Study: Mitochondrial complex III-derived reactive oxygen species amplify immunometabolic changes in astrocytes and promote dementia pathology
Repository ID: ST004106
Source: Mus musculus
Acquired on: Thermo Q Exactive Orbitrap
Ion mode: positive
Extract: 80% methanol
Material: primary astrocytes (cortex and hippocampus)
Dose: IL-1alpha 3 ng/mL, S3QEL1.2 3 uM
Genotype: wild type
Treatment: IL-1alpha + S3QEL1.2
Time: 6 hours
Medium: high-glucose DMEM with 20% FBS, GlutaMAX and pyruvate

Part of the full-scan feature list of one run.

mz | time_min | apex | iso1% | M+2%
830.567 | 1.78 | 6.6e5 | 59 | -
89.841 | 1.78 | 6.2e5 | - | -
86.951 | 1.78 | 5.9e5 | - | -
858.598 | 1.78 | 5.8e5 | - | -
782.568 | 1.80 | 1.4e7 | 49 | 27
810.598 | 1.80 | 9.9e6 | 49 | 21
83.060 | 1.80 | 6.2e6 | - | -
834.599 | 1.80 | 2.5e6 | 57 | -
836.614 | 1.80 | 2.3e6 | 52 | -
766.536 | 1.80 | 1.5e6 | 49 | -
794.567 | 1.80 | 9.1e5 | 51 | -
756.552 | 1.80 | 8.9e5 | 46 | -
754.536 | 1.80 | 7.6e5 | 48 | -
792.551 | 1.80 | 7.3e5 | 50 | -
74.096 | 1.80 | 7.1e5 | - | -
768.588 | 1.80 | 7.0e5 | 54 | 20
752.556 | 1.80 | 6.8e5 | 44 | 20
740.521 | 1.80 | 5.7e5 | 41 | -
522.161 | 1.82 | 3.0e7 | 31 | 34
760.583 | 1.82 | 2.6e7 | 46 | 12
732.552 | 1.82 | 1.1e7 | 45 | -
734.568 | 1.82 | 6.0e6 | 44 | 11
758.568 | 1.82 | 5.9e6 | 48 | -
786.599 | 1.82 | 5.2e6 | 47 | -
706.537 | 1.82 | 2.4e6 | 43 | 9
788.614 | 1.82 | 2.1e6 | 46 | 11
768.551 | 1.82 | 1.9e6 | 45 | 20
730.537 | 1.82 | 1.8e6 | 47 | -
750.541 | 1.82 | 1.6e6 | 46 | -
746.568 | 1.82 | 1.6e6 | 42 | 18
704.522 | 1.82 | 8.2e5 | 42 | -
720.553 | 1.82 | 6.8e5 | 46 | 13
804.552 | 1.82 | 6.5e5 | 48 | -
765.525 | 1.82 | 6.0e5 | - | -
748.526 | 1.82 | 5.9e5 | 55 | -
774.598 | 1.82 | 5.7e5 | 51 | 14
904.589 | 1.82 | 5.6e5 | - | -
84.619 | 1.82 | 4.9e5 | - | -
580.214 | 1.84 | 2.2e6 | 34 | 36
718.537 | 1.84 | 6.9e5 | - | -
772.583 | 1.84 | 5.7e5 | - | -
838.558 | 1.84 | 5.3e5 | 47 | -
744.552 | 1.84 | 5.2e5 | 52 | -
836.544 | 1.88 | 5.0e5 | - | -
703.574 | 1.90 | 3.0e6 | 44 | 14
731.605 | 1.90 | 7.7e5 | 48 | 18
341.195 | 1.90 | 6.1e5 | 19 | -
414.284 | 1.92 | 1.4e6 | 25 | 4
701.558 | 1.94 | 6.1e5 | 47 | -
158.154 | 2.02 | 2.0e6 | 9 | -
251.185 | 2.10 | 5.2e5 | 12 | -
426.357 | 2.12 | 2.8e6 | 30 | -
81.045 | 2.12 | 1.4e6 | - | -
546.354 | 2.12 | 7.6e5 | - | -
524.371 | 2.14 | 4.2e6 | - | -
448.342 | 2.14 | 6.5e5 | 34 | -
564.358 | 2.14 | 5.8e5 | 26 | 11
544.339 | 2.18 | 1.9e6 | 32 | -
400.342 | 2.20 | 2.9e6 | 26 | 4
525.374 | 2.20 | 1.2e6 | - | -
520.338 | 2.20 | 8.5e5 | 28 | -
476.306 | 2.20 | 6.9e5 | 23 | -
398.326 | 2.22 | 1.6e6 | 26 | -
480.344 | 2.22 | 6.3e5 | 28 | -
522.355 | 2.24 | 5.1e6 | 29 | -
432.280 | 2.24 | 6.5e5 | 24 | -
518.321 | 2.26 | 7.2e5 | 30 | -
496.339 | 2.28 | 1.1e7 | 27 | 5
388.253 | 2.28 | 5.8e5 | 21 | -
494.323 | 2.30 | 1.6e6 | 27 | -
372.310 | 2.32 | 9.7e5 | 23 | 4
83.060 | 2.34 | 5.5e6 | - | -
370.295 | 2.34 | 5.9e5 | 21 | -
482.324 | 2.34 | 5.1e5 | 25 | -
344.227 | 2.34 | 5.1e5 | 16 | -
468.308 | 2.40 | 5.1e5 | - | -
239.148 | 2.51 | 7.1e5 | 10 | -
256.175 | 2.51 | 5.1e5 | 10 | -
83.060 | 2.64 | 5.0e6 | - | -
114.091 | 2.64 | 1.6e6 | - | -
195.123 | 2.66 | 1.6e6 | 8 | -
83.060 | 2.73 | 4.6e6 | - | -
83.060 | 2.90 | 4.1e6 | - | -
244.190 | 2.90 | 1.9e6 | 13 | -
226.180 | 2.90 | 1.2e6 | 14 | -
151.096 | 2.90 | 1.1e6 | 7 | -
266.172 | 2.90 | 6.2e5 | 13 | -
79.021 | 3.01 | 2.4e6 | - | -
79.021 | 3.08 | 3.4e7 | 0 | 5
79.021 | 3.21 | 1.4e8 | - | -
79.021 | 3.25 | 1.5e8 | 2 | 5
157.035 | 3.25 | 2.1e6 | 6 | 9
80.020 | 3.25 | 1.3e6 | - | -
120.048 | 3.29 | 7.7e6 | 5 | 5
79.021 | 3.31 | 1.5e8 | 2 | 6
79.024 | 3.36 | 7.0e5 | - | -
79.025 | 3.36 | 5.1e5 | - | -
81.017 | 3.38 | 7.0e6 | - | -
124.058 | 3.40 | 2.0e6 | 3 | -
123.055 | 3.42 | 2.9e7 | 0 | -
79.021 | 3.53 | 7.9e7 | - | -
83.060 | 3.53 | 3.0e6 | - | -
124.087 | 3.68 | 6.8e5 | - | -
79.021 | 3.86 | 1.7e7 | - | -
170.081 | 3.88 | 1.2e6 | - | -
79.021 | 3.90 | 1.6e7 | - | -
114.091 | 4.04 | 9.1e5 | - | -
81.045 | 4.08 | 1.4e6 | - | -
79.021 | 4.15 | 9.1e6 | - | -
83.060 | 4.15 | 3.8e6 | - | -
152.070 | 4.17 | 1.1e6 | 9 | -
170.081 | 4.19 | 1.3e7 | 9 | 1
83.060 | 4.19 | 4.0e6 | - | -
81.045 | 4.19 | 1.5e6 | - | -
83.060 | 4.30 | 3.8e6 | - | -
79.021 | 4.43 | 7.1e6 | - | -
83.060 | 4.45 | 3.6e6 | - | -
355.063 | 4.47 | 2.7e6 | 20 | 4
246.170 | 4.51 | 2.2e6 | 12 | 4
247.166 | 4.51 | 7.0e5 | 13 | -
124.087 | 4.58 | 8.6e5 | - | -
130.159 | 4.73 | 5.2e6 | 0 | -
79.021 | 4.91 | 3.3e6 | - | -
83.060 | 5.02 | 3.4e6 | - | -
83.060 | 5.11 | 3.6e6 | - | -
232.154 | 5.16 | 4.3e6 | 12 | 1
134.117 | 5.36 | 4.9e5 | 7 | -
79.021 | 5.38 | 2.4e6 | - | -
200.103 | 5.47 | 6.2e5 | 9 | -
79.021 | 5.54 | 2.2e6 | - | -
210.133 | 5.67 | 1.2e6 | 8 | -
114.066 | 5.73 | 4.3e7 | 0 | -
227.125 | 5.73 | 4.2e6 | 9 | -
83.060 | 5.73 | 3.8e6 | - | -
136.048 | 5.73 | 2.6e6 | 4 | -
115.069 | 5.73 | 2.0e6 | 2 | -
79.021 | 5.73 | 2.0e6 | - | -
172.119 | 5.73 | 1.6e6 | 6 | -
115.063 | 5.73 | 5.1e5 | 5 | -
79.021 | 5.89 | 1.8e6 | - | -
83.060 | 5.91 | 3.6e6 | - | -
146.117 | 5.93 | 1.2e6 | 8 | -
218.138 | 5.96 | 6.9e6 | 11 | 1
83.060 | 6.02 | 3.9e6 | - | -
216.170 | 6.02 | 6.9e5 | 12 | -
158.117 | 6.04 | 5.7e6 | 9 | -
229.154 | 6.15 | 5.7e5 | 11 | -
189.073 | 6.18 | 2.4e6 | 7 | 1
137.046 | 6.33 | 5.2e6 | 6 | -
159.028 | 6.33 | 1.9e6 | 6 | -
200.054 | 6.33 | 4.9e5 | 9 | -
184.056 | 6.42 | 6.7e5 | 11 | 14
203.062 | 6.42 | 5.5e5 | 11 | 14
144.102 | 6.59 | 2.1e6 | 7 | -
262.164 | 6.59 | 1.2e6 | 13 | -
166.077 | 6.64 | 5.6e5 | - | -
83.060 | 6.68 | 5.0e6 | - | -
149.060 | 6.68 | 6.4e5 | - | -
126.055 | 6.68 | 4.9e5 | - | -
121.084 | 6.70 | 3.5e6 | 4 | -
207.112 | 6.70 | 2.4e6 | 13 | -
210.050 | 6.70 | 1.6e6 | 10 | -
118.065 | 6.70 | 1.5e6 | 9 | 5
289.103 | 6.70 | 8.5e5 | 22 | -
103.054 | 6.70 | 8.2e5 | - | -
167.083 | 6.70 | 6.5e5 | - | -
540.195 | 6.70 | 5.7e5 | 40 | 15
166.086 | 6.72 | 1.5e8 | 10 | -
120.081 | 6.72 | 4.0e7 | 0 | -
212.095 | 6.72 | 1.1e6 | 9 | -
518.213 | 6.72 | 1.0e6 | 43 | 15
190.086 | 6.72 | 1.0e6 | 12 | -
144.081 | 6.72 | 9.8e5 | 12 | -
81.045 | 6.76 | 1.4e6 | - | -
175.119 | 6.76 | 6.2e5 | - | -
87.100 | 6.88 | 6.1e5 | - | -
86.096 | 6.90 | 1.4e7 | 7 | -
132.106 | 6.92 | 9.7e5 | 8 | 90
204.123 | 6.94 | 5.4e7 | 10 | 1
173.128 | 6.94 | 3.0e6 | 10 | -
106.086 | 6.94 | 1.3e6 | 5 | -
132.102 | 6.96 | 1.9e8 | 0 | -
86.096 | 6.96 | 1.6e7 | 6 | -
133.105 | 6.96 | 1.4e7 | 3 | -
255.118 | 6.96 | 1.6e6 | - | -
79.021 | 6.96 | 1.4e6 | - | -
345.186 | 6.96 | 9.4e5 | 27 | 16
416.260 | 6.96 | 9.1e5 | 29 | 17
176.065 | 6.96 | 8.0e5 | - | -
326.192 | 6.96 | 5.5e5 | 23 | 15
130.086 | 6.98 | 1.0e6 | 7 | 22
134.027 | 6.98 | 6.5e5 | - | -
119.090 | 7.00 | 2.6e6 | - | -
114.091 | 7.02 | 8.8e5 | - | -
126.055 | 7.02 | 5.1e5 | - | -
83.060 | 7.04 | 3.9e6 | - | -
118.081 | 7.04 | 4.9e5 | - | -
123.055 | 7.10 | 8.7e5 | - | -
118.086 | 7.12 | 9.3e7 | 6 | -
176.139 | 7.12 | 1.0e7 | 7 | -
